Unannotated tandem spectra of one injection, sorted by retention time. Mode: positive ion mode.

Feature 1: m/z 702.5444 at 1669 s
364.0941  100 / 390.0974  45 / 339.1255  21 / 266.1719  12 / 684.2531  11 / 313.1249  6 / 292.2131  2 / 392.1220  2 / 561.0997  1

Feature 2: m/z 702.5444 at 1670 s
364.1138  100 / 390.1140  43 / 339.1533  22 / 266.1808  12 / 684.2598  11 / 313.1479  6 / 292.2219  2 / 392.1270  2

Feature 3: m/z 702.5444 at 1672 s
364.0929  100 / 390.1046  40 / 339.1221  22 / 266.1806  11 / 684.2587  10 / 313.1403  5 / 292.2031  2 / 392.1253  2 / 561.1548  1

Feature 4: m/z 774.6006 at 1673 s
731.1179  100 / 510.1943  85 / 504.2502  76 / 633.1338  43 / 492.2245  38 / 632.2854  32 / 478.3252  26 / 490.1803  25 / 518.1682  23 / 506.2796  23 / 522.2420  23 / 535.9473  19 / 591.4088  18 / 524.1514  17 / 631.2073  12 / 496.3324  8 / 764.8053  7 / 509.3268  7 / 449.7085  6 / 413.9152  5 / 595.0971  5 / 391.3790  4

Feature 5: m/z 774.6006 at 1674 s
731.1179  100 / 510.1254  47 / 492.2758  37 / 504.3294  36 / 632.3892  26 / 478.1791  23 / 490.3094  22 / 524.1259  18 / 518.1144  13 / 522.3792  11 / 506.2523  10 / 577.2275  10 / 633.3605  10 / 630.2931  9 / 591.2154  8 / 521.4136  8 / 756.1206  7 / 631.2087  7 / 491.4203  6 / 503.7757  6 / 495.6879  6 / 536.1141  6

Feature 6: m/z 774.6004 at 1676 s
731.2281  100 / 504.2136  86 / 510.1768  78 / 632.3621  44 / 492.2421  34 / 490.2235  27 / 524.3079  21 / 633.3070  18 / 591.2281  17 / 522.0458  16 / 631.0826  15 / 506.2259  13 / 496.1360  13 / 478.2082  12 / 518.4603  8 / 517.7952  8 / 630.0959  8 / 360.9311  7 / 536.3262  6 / 577.3398  6 / 503.4384  5 / 508.1988  5

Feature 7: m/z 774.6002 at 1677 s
731.1159  100 / 510.1936  77 / 492.2264  68 / 504.2924  57 / 632.3997  29 / 490.2087  29 / 478.3456  23 / 633.2545  20 / 524.0980  18 / 518.2944  18 / 631.6960  16 / 536.1304  16 / 506.3517  14 / 630.1969  10 / 339.1414  9 / 509.2924  8 / 731.6985  6 / 522.1652  5 / 591.3315  5 / 425.1327  5 / 319.3593  5 / 611.5604  4

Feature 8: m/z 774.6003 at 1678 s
731.1402  100 / 510.1768  48 / 504.1659  45 / 632.4430  34 / 492.1208  27 / 490.1593  12 / 633.4468  11 / 509.3474  10 / 536.1230  10 / 590.9026  9 / 630.4833  9 / 756.4626  8 / 518.1039  7 / 506.1678  7 / 414.1567  6 / 522.2284  6 / 524.2231  6 / 591.5615  6 / 505.4742  5 / 631.5035  5 / 463.1983  4 / 478.3182  4

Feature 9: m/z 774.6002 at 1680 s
731.1879  100 / 504.1941  47 / 510.0421  34 / 492.1075  26 / 633.0692  25 / 632.3266  22 / 518.3365  13 / 524.0034  12 / 489.9862  12 / 414.1508  11 / 478.2957  10 / 462.9605  9 / 536.1052  9 / 756.5451  5 / 631.4084  4 / 491.2233  4 / 327.2493  4 / 490.4880  4 / 591.1509  3 / 481.2256  3 / 433.2506  3 / 510.5590  3

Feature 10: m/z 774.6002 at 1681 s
731.1486  100 / 504.1963  52 / 510.1533  32 / 632.4276  29 / 492.2831  25 / 506.2192  17 / 633.3387  14 / 478.2611  12 / 591.3323  12 / 490.1886  11 / 463.2174  11 / 651.5516  10 / 536.0212  8 / 491.7464  8 / 524.1608  8 / 631.4026  7 / 496.3475  6 / 509.4071  5 / 481.0724  5 / 445.2184  5 / 641.6699  4 / 560.8881  4

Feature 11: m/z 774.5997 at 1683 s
731.1214  100 / 504.2627  50 / 510.2127  47 / 632.2137  38 / 633.3311  31 / 492.1495  24 / 490.0959  20 / 524.2379  16 / 630.2757  12 / 506.1315  11 / 631.1556  9 / 522.1652  8 / 481.1104  8 / 757.2465  8 / 591.4384  7 / 518.1581  7 / 508.3354  6 / 509.1705  5 / 651.4944  4 / 496.1876  4 / 459.0682  3 / 413.9643  3

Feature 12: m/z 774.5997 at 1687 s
731.2543  100 / 504.1343  42 / 632.3925  35 / 492.2370  31 / 510.2486  31 / 490.2115  23 / 633.3589  21 / 524.2519  13 / 506.2462  12 / 463.0590  9 / 630.2651  8 / 509.2149  8 / 756.0644  8 / 414.1427  8 / 508.1965  5 / 481.1660  5 / 445.2061  4 / 631.4005  4 / 591.2868  4 / 522.2554  4 / 518.4376  4 / 738.9029  4

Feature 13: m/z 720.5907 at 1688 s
482.2140  100 / 478.1944  36 / 479.1620  28 / 578.1056  22 / 578.6494  22 / 702.4982  21 / 537.1906  17 / 579.4289  15 / 464.1068  13 / 480.0995  10 / 328.2960  7 / 562.1411  5 / 482.8907  4 / 577.3605  4 / 593.0587  4 / 510.3051  4 / 382.0605  3 / 477.5343  2 / 452.9608  1 / 557.2078  1 / 454.2842  1 / 660.6130  1

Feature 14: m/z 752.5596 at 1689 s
392.1286  100 / 361.1097  15 / 294.2097  12 / 734.2430  8 / 611.1725  2

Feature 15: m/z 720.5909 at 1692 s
482.1370  100 / 478.1961  30 / 578.2393  21 / 464.3405  19 / 478.9809  18 / 579.2004  15 / 480.0748  13 / 536.8457  9 / 577.1295  6 / 537.4413  6 / 431.3208  4 / 711.4000  4 / 357.1317  3 / 656.2251  3 / 533.6827  3 / 477.3148  2 / 419.2496  2 / 284.1187  1 / 490.5704  1

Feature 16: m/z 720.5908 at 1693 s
482.1600  100 / 579.4547  34 / 479.1456  27 / 578.3438  22 / 478.1151  19 / 464.1748  19 / 537.3997  19 / 435.4149  6 / 536.8740  5 / 684.7954  4 / 450.2641  3 / 480.5535  3 / 308.0900  2 / 449.4736  2 / 563.7017  2 / 454.9161  2 / 688.2031  2 / 602.0062  2 / 405.0913  2 / 661.0771  2 / 675.5229  1 / 506.2796  1

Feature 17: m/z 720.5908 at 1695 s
482.1118  100 / 578.2151  14 / 537.1517  13 / 478.1780  12 / 579.3897  11 / 479.1068  10 / 637.7905  9 / 464.2430  3 / 643.4623  3 / 239.0707  3 / 703.1391  2 / 565.3280  2 / 511.3626  2 / 418.9700  2 / 684.4177  2 / 368.7219  2 / 452.2852  1 / 510.5381  1 / 589.2431  1

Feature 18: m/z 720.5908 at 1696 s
482.1950  100 / 578.2507  23 / 478.3787  21 / 537.1436  19 / 479.1630  12 / 464.4280  10 / 480.2304  4 / 450.0974  4 / 564.3358  3 / 481.4132  3 / 579.6477  3 / 703.4379  2 / 510.2856  2 / 533.4074  2 / 446.4137  2 / 509.7282  2 / 578.8780  2 / 463.1983  1

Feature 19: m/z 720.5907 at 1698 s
482.1536  100 / 537.1773  32 / 579.3357  25 / 478.1478  17 / 578.1821  16 / 464.3379  15 / 479.1171  10 / 562.2927  7 / 701.7035  5 / 546.2516  5 / 687.6382  4 / 702.7275  4 / 463.8214  3 / 703.6584  3 / 223.0573  2 / 480.3854  2 / 449.8232  2 / 684.6196  2 / 432.1792  2 / 341.2446  2 / 450.5103  2 / 535.9573  1

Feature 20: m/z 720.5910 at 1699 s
482.2311  100 / 537.2922  22 / 478.1687  21 / 578.1814  14 / 464.1685  11 / 479.2550  11 / 579.2181  9 / 585.6155  6 / 481.5869  5 / 510.2674  5 / 594.3912  4 / 589.9240  2 / 703.1403  2 / 655.3972  2 / 634.2839  2 / 639.2816  2 / 629.2442  2

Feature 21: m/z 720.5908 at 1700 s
482.1963  100 / 537.1835  27 / 579.3035  18 / 478.2990  17 / 464.1934  10 / 578.3661  10 / 479.2477  9 / 480.4391  5 / 405.3459  4 / 564.3099  4 / 609.4611  4 / 703.3718  4 / 427.2377  3 / 510.3333  2 / 468.2498  2 / 701.3212  1 / 314.1965  1 / 279.3369  1 / 399.2808  1 / 374.6736  1

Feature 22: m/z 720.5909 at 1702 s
482.1804  100 / 478.2984  26 / 578.2588  17 / 537.3702  17 / 479.0125  9 / 579.4553  9 / 480.0236  9 / 464.1262  6 / 638.9892  4 / 577.2817  4 / 407.1617  3 / 509.4730  2 / 450.3116  2 / 444.2336  2 / 702.8782  1 / 422.3208  1

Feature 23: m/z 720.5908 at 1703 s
482.1977  100 / 537.2650  23 / 578.2065  17 / 478.2348  14 / 464.3982  13 / 463.8719  6 / 579.5175  5 / 577.3307  5 / 431.1201  4 / 510.4219  4 / 578.9637  2 / 479.0958  2 / 381.2863  1 / 604.5426  1

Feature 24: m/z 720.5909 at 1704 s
482.1262  100 / 537.3414  34 / 478.1531  26 / 464.3415  21 / 579.1874  17 / 578.5146  13 / 481.3936  9 / 702.5202  6 / 463.7393  4 / 464.8958  3 / 577.5847  2 / 392.9145  2 / 564.0570  2 / 419.3375  2 / 659.7085  2 / 450.2122  1 / 587.3766  1

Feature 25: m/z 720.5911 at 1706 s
482.2239  100 / 537.3273  27 / 478.1437  20 / 577.8384  13 / 579.1869  12 / 464.1317  11 / 702.3719  4 / 676.7577  4 / 438.2674  4 / 492.2533  4 / 536.6734  3 / 662.2642  3 / 606.2872  3 / 602.7171  2 / 578.5522  2 / 703.3258  2 / 675.3328  2 / 479.2829  2 / 433.9828  2 / 604.5052  2 / 510.2862  2 / 664.2052  2

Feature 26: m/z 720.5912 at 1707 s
482.1823  100 / 537.2972  48 / 478.2163  22 / 464.3066  12 / 479.1332  10 / 578.4719  9 / 481.5267  4 / 579.2632  3 / 676.2997  3 / 465.1669  2 / 536.7275  2 / 591.2556  1 / 430.7855  1

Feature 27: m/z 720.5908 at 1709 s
482.3087  100 / 537.3370  27 / 478.2455  25 / 481.7401  13 / 578.5242  10 / 464.4146  7 / 496.0039  5 / 579.1165  5 / 578.0099  5 / 479.1720  4 / 701.7941  4 / 702.7452  3 / 587.8963  2 / 601.9998  2 / 543.1915  2 / 369.4091  2 / 590.6117  1

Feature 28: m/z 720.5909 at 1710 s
482.1455  100 / 478.1388  24 / 579.3386  21 / 578.3403  17 / 537.4427  13 / 464.1457  11 / 576.9235  7 / 510.3659  5 / 341.0598  5 / 702.3685  5 / 409.1402  4 / 435.1416  4 / 421.3952  3 / 701.3107  3 / 479.1813  2 / 480.0646  2 / 536.7927  2 / 357.1744  2 / 516.9604  2 / 502.9484  1 / 563.0443  1 / 481.2474  1

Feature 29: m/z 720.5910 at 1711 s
482.1606  100 / 478.1936  51 / 537.3132  35 / 578.4108  33 / 579.4034  26 / 464.2315  16 / 479.3804  5 / 392.2546  4 / 703.5049  4 / 702.2053  3 / 528.5747  3 / 647.1835  3 / 632.2820  3 / 422.9839  2 / 221.8314  2 / 263.2943  2 / 701.6967  2 / 481.0377  2 / 522.1325  2 / 673.9652  1 / 463.1870  1 / 315.0385  1

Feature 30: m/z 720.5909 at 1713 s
482.1765  100 / 478.2959  22 / 537.2698  19 / 464.2242  9 / 579.3295  8 / 692.4751  4 / 578.5248  4 / 711.7275  3 / 577.9728  3 / 577.2743  2 / 505.1220  2 / 448.2934  1 / 701.8871  1 / 479.0359  1

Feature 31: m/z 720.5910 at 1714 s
482.2469  100 / 537.3416  39 / 478.2079  32 / 579.3514  22 / 578.3141  15 / 464.3513  13 / 428.8238  6 / 658.4655  5 / 598.2472  4 / 702.1396  4 / 675.1955  4 / 502.0905  3 / 478.8982  3 / 592.9827  3 / 559.9586  3 / 350.1211  3 / 632.2774  3 / 255.9662  2 / 463.5296  2 / 313.2027  2 / 481.1111  2 / 455.7062  2

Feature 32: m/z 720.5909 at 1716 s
482.1806  100 / 537.3167  20 / 579.3229  17 / 478.2308  13 / 464.1664  9 / 702.2966  9 / 578.3300  7 / 703.2107  6 / 642.9331  3 / 452.9326  3 / 657.2609  3 / 591.2028  2 / 310.2357  2 / 571.0381  2 / 564.2493  2 / 677.5311  2 / 567.8655  2 / 608.0242  1 / 509.6965  1 / 480.3594  1 / 492.0538  1

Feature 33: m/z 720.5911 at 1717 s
482.1955  100 / 579.2420  22 / 478.0993  19 / 578.3491  17 / 537.2913  15 / 702.2330  14 / 464.2932  12 / 419.1320  4 / 416.2908  3 / 392.3251  3 / 492.2023  3 / 703.0906  3 / 222.1456  3 / 546.7009  2 / 364.0282  2 / 523.4637  2 / 657.2831  2 / 629.1408  1 / 480.3000  1 / 599.0374  1 / 479.2019  1 / 701.1968  1

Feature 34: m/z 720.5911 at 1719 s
482.2647  100 / 537.3633  33 / 478.1911  31 / 578.3633  14 / 579.1636  13 / 579.6997  13 / 464.3284  9 / 701.4887  6 / 654.2979  6 / 589.3004  5 / 448.0891  5 / 702.6224  5 / 479.2606  5 / 450.2865  5 / 702.1001  5 / 453.8642  5 / 674.8287  4 / 350.8132  4 / 591.8580  4 / 631.9814  3 / 481.2884  3 / 287.2014  3

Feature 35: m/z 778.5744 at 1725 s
392.1176  100 / 387.1210  29 / 294.1926  15 / 760.2579  10 / 418.0959  8 / 637.1703  4 / 364.2227  4 / 390.1226  3 / 415.1152  2 / 361.0980  1

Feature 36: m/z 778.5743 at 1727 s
392.1113  100 / 387.1483  30 / 294.1996  15 / 760.2421  10 / 418.0988  7 / 637.1686  4 / 364.1167  4 / 390.1038  3 / 415.1442  1 / 593.3094  1

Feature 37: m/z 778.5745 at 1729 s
392.1334  100 / 387.1277  31 / 294.2095  15 / 760.2634  10 / 418.1118  8 / 637.1752  4 / 364.1106  4 / 390.1463  3 / 415.0708  1 / 361.1372  1

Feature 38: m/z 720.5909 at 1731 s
579.2798  100 / 605.4332  38 / 482.1241  35 / 702.5598  18 / 578.3787  13 / 701.4237  8 / 703.3204  7 / 303.0747  5 / 684.3004  4 / 599.2177  4 / 621.3344  4 / 537.6055  4 / 480.2928  4 / 353.1066  4 / 590.3755  3 / 521.1304  3 / 477.1221  3 / 437.2885  3 / 478.2828  3 / 380.1341  3 / 463.9533  3 / 657.3038  3

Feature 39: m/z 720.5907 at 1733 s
579.3697  100 / 482.2874  62 / 605.2586  41 / 702.7259  29 / 578.4525  22 / 478.2363  14 / 537.3047  12 / 703.2782  7 / 675.4703  7 / 592.5013  6 / 646.9548  5 / 667.1299  5 / 464.1661  4 / 421.2833  4 / 701.5405  3 / 382.1996  3 / 605.8334  3 / 326.9570  3 / 577.3682  3 / 479.1875  3 / 379.2064  3 / 418.4623  2

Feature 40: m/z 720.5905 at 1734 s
579.3216  100 / 605.5336  43 / 482.2539  40 / 577.4547  21 / 702.8524  18 / 674.1969  12 / 537.3568  12 / 710.6758  10 / 657.5208  10 / 578.4147  10 / 602.1832  8 / 478.3067  6 / 351.0979  6 / 645.4936  6 / 639.1985  5 / 677.6378  5 / 701.6551  4 / 566.3867  4 / 621.0281  4 / 630.1172  4 / 702.2489  4 / 656.7227  4

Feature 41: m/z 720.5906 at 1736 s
579.3615  100 / 605.2360  44 / 482.3720  24 / 703.0168  16 / 578.2471  8 / 675.0631  7 / 702.4151  6 / 577.2808  5 / 677.4091  4 / 630.6149  4 / 701.5742  4 / 605.9469  3 / 598.0487  3 / 592.2800  2 / 586.9648  2 / 397.0000  2 / 478.3333  1 / 535.4167  1 / 563.5000  1 / 385.0000  1 / 567.4167  1 / 675.6667  1

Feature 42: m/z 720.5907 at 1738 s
579.3218  100 / 605.2279  61 / 482.2583  16 / 703.2175  9 / 577.1559  6 / 605.8218  6 / 537.2474  5 / 379.2136  4 / 670.2809  4 / 565.3699  4 / 478.2614  4 / 674.9617  4 / 336.0921  4 / 589.5610  4 / 702.3414  3 / 578.6149  3 / 585.2961  3 / 390.3723  3 / 398.2094  3 / 591.0581  3 / 598.6293  3 / 419.0275  2

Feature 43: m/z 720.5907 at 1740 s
579.3766  100 / 605.3049  90 / 702.4642  31 / 703.2525  12 / 520.8442  7 / 619.3966  7 / 577.3408  7 / 573.3201  6 / 405.0445  4 / 660.4512  4 / 482.2542  4 / 635.3685  3 / 464.3441  3 / 371.9625  3 / 369.3827  3 / 493.2054  3 / 562.3670  3 / 430.2874  2 / 617.7161  2 / 643.3765  2 / 683.6160  2 / 638.8334  2

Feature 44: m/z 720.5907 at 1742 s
579.3809  100 / 605.1863  73 / 605.7143  14 / 482.3684  13 / 702.4132  13 / 702.9735  7 / 584.1270  4 / 701.5192  4 / 537.1143  4 / 703.6349  4 / 361.0443  3 / 578.3748  3 / 392.2756  3 / 667.0461  2 / 255.0398  2 / 566.5359  2 / 451.3840  2 / 676.5356  2 / 590.7867  2 / 434.7047  2 / 674.1667  1 / 336.1667  1

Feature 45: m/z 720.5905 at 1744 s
605.3204  100 / 579.4324  46 / 702.4923  29 / 703.2343  22 / 578.8796  16 / 482.1443  6 / 698.4495  6 / 675.2574  5 / 391.3359  5 / 684.4338  4 / 379.1245  3 / 587.3713  3 / 591.2436  3 / 656.6235  3 / 598.7905  2 / 578.2855  2 / 478.1158  2 / 660.5300  2 / 436.9573  2 / 691.3847  2 / 562.6214  2 / 472.9668  2

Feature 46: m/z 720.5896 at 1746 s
605.3105  100 / 579.4183  58 / 702.6500  17 / 482.3518  12 / 702.1440  10 / 703.2865  10 / 578.8892  7 / 312.9828  4 / 537.2021  4 / 380.3409  4 / 685.2479  3 / 593.5299  2 / 578.2126  2 / 437.1261  2 / 537.7773  2 / 569.2821  2 / 464.2820  2 / 575.1239  2 / 425.0312  2 / 584.2787  2 / 657.1187  2 / 562.1149  2

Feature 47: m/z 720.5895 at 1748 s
605.3151  100 / 579.3610  62 / 578.8591  20 / 702.7996  20 / 702.2969  13 / 603.2981  7 / 577.2274  6 / 655.5702  5 / 602.5626  5 / 701.3362  4 / 561.8147  4 / 620.5839  3 / 418.8250  3 / 563.5373  3 / 482.4933  3 / 675.2031  3 / 656.8701  3 / 660.7448  3 / 587.7006  3 / 703.3840  2 / 659.6318  2 / 392.3677  2

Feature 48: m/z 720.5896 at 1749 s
605.2820  100 / 579.3597  62 / 703.0185  25 / 702.5013  10 / 689.2676  4 / 621.0173  4 / 379.1891  3 / 566.7025  3 / 578.4139  3 / 577.8277  2 / 605.8538  2 / 657.2086  2 / 506.1942  2 / 614.2091  2 / 675.0870  2 / 418.7616  2 / 391.1354  2 / 701.8890  2 / 677.4488  2 / 300.7010  1 / 660.0508  1 / 537.1194  1

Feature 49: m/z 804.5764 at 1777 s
619.2912  100 / 392.1405  31 / 446.1631  15 / 413.1991  8 / 786.1203  7 / 390.1223  7 / 294.3076  5 / 418.1136  4 / 364.1660  3 / 444.2887  3 / 441.2289  2 / 605.4094  2 / 415.2145  2 / 348.3105  2 / 770.6513  1 / 266.1528  1

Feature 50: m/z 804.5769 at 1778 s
619.2700  100 / 392.0940  50 / 446.1433  15 / 413.0675  14 / 390.1838  9 / 786.0400  6 / 294.1518  6 / 786.6128  6 / 441.1631  3 / 364.2492  3 / 444.1976  3 / 418.0827  3 / 415.0847  3 / 606.2178  2 / 292.2284  1 / 348.3039  1 / 605.3815  1 / 663.3389  1

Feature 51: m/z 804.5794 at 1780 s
619.3027  100 / 392.1213  76 / 413.0532  21 / 446.1422  14 / 786.2527  12 / 294.2630  11 / 418.1307  7 / 390.1549  6 / 444.3140  5 / 364.2149  4 / 415.2564  2 / 441.2710  2 / 606.4806  2 / 605.3545  1 / 359.2641  1 / 663.3712  1 / 662.8160  1 / 387.2343  1 / 348.3876  1 / 754.5846  1 / 761.3998  1

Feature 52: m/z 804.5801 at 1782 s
619.2903  100 / 392.1031  93 / 413.1176  26 / 786.2101  16 / 446.1092  13 / 294.2764  13 / 390.1004  8 / 418.0977  6 / 364.0997  5 / 444.2756  4 / 441.1712  3 / 348.2786  2 / 415.1243  2 / 663.4044  2 / 606.4266  2 / 786.7638  1 / 605.5435  1 / 387.2679  1 / 662.8592  1 / 359.2969  1 / 466.1848  1

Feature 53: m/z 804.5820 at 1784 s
392.1455  100 / 619.2459  64 / 413.1077  27 / 294.2210  18 / 786.2283  14 / 446.1940  13 / 390.1284  5 / 364.1814  4 / 418.2503  4 / 444.2888  3 / 415.1753  2 / 606.4053  2 / 441.3485  1 / 387.2210  1

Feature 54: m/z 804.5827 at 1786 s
392.1134  100 / 619.2802  50 / 413.1322  27 / 786.2295  20 / 294.1635  16 / 446.1970  14 / 418.1235  6 / 364.2437  3 / 444.2109  2 / 390.1669  2 / 348.4001  2 / 606.3322  2 / 605.3502  2 / 663.1937  2 / 618.5881  2 / 786.7986  1 / 488.9175  1 / 761.2883  1

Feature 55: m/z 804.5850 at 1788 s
392.1387  100 / 619.2371  29 / 413.1354  26 / 786.2324  17 / 294.2412  17 / 446.2466  10 / 418.2043  4 / 364.2470  4 / 390.1316  2 / 619.7953  2 / 348.2036  2 / 441.3030  2 / 444.1953  1 / 359.1622  1 / 392.6740  1

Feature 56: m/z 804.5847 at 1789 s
392.1027  100 / 619.3334  31 / 413.2038  27 / 786.2984  18 / 294.2041  16 / 446.0833  10 / 418.1899  6 / 390.0703  3 / 364.0063  2 / 770.4348  2 / 444.1534  2 / 441.3456  2 / 466.2400  1 / 663.2667  1 / 414.9699  1

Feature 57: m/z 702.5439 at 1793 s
364.1978  100 / 392.2592  97 / 390.2130  36 / 684.2966  22 / 339.1749  16 / 266.2318  14 / 294.2062  12 / 311.2148  5 / 684.8713  4 / 655.8065  4 / 683.2958  4 / 299.1248  2 / 664.6667  2 / 391.6667  1 / 666.4167  1 / 563.2500  1 / 271.2500  1

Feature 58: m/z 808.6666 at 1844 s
749.4543  100 / 505.2974  78 / 721.1138  71 / 790.3461  69 / 506.4278  64 / 667.4594  49 / 665.4764  44 / 734.8195  27 / 391.2009  15 / 580.5511  14 / 388.1246  13 / 542.2927  13 / 605.2950  13 / 621.6183  12 / 517.8633  12 / 390.0341  11 / 720.3945  10 / 679.2902  10 / 519.0833  8 / 765.3334  7 / 370.0833  7 / 507.1667  6

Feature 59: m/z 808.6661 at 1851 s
749.3959  100 / 748.7152  38 / 744.8366  22 / 506.5536  15 / 417.7973  13 / 538.1979  11 / 665.5457  11 / 790.0483  10 / 526.4167  6 / 710.2500  5 / 244.0000  4 / 734.2500  4 / 328.0833  4

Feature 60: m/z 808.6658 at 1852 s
749.5505  100 / 667.3678  91 / 748.9724  85 / 790.8041  32 / 765.3041  28 / 743.5320  23 / 525.1144  22 / 507.3732  21 / 392.2907  13 / 502.2018  12 / 700.7967  10 / 509.5000  10 / 370.0833  5 / 744.3334  5 / 575.8334  5 / 651.0000  5

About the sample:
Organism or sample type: Homo sapiens
Preparation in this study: Lipid extraction from cultured fibroblasts; lipidomics by LC-MS.
Sample: treatment: human cytomegalovirus infection; material: fibroblast cells; genotype: PEX11 knockdown
Data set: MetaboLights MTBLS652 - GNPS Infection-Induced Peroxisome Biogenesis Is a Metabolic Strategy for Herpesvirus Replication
